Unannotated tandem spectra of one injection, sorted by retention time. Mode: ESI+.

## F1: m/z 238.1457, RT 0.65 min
87.0442  38, 89.9400  40, 90.9478  131, 107.9506  110, 115.9557  70, 118.9428  43, 125.9619  45, 131.9508  126, 133.9664  194, 145.9660  111, 147.9818  74, 149.9613  170, 151.9769  189, 160.9530  36, 163.9769  194, 164.9849  32, 165.9925  75, 177.9925  999, 189.9930  94, 208.0026  71, 220.1345  33, 238.1440  169.

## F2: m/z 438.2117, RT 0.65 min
101.0405  60, 102.0670  13, 145.0475  41, 157.0667  41, 175.0784  19, 189.0547  33, 193.0882  60, 219.0850  18, 227.0703  241, 245.0807  191, 263.0913  21, 301.1078  302, 319.1187  23, 438.2137  999.

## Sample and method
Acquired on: Q Exactive
Method: Q Exactive
Run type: standard
Material: domoic acid G
Dataset: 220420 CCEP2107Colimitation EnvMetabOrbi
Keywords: Ocean
MassIVE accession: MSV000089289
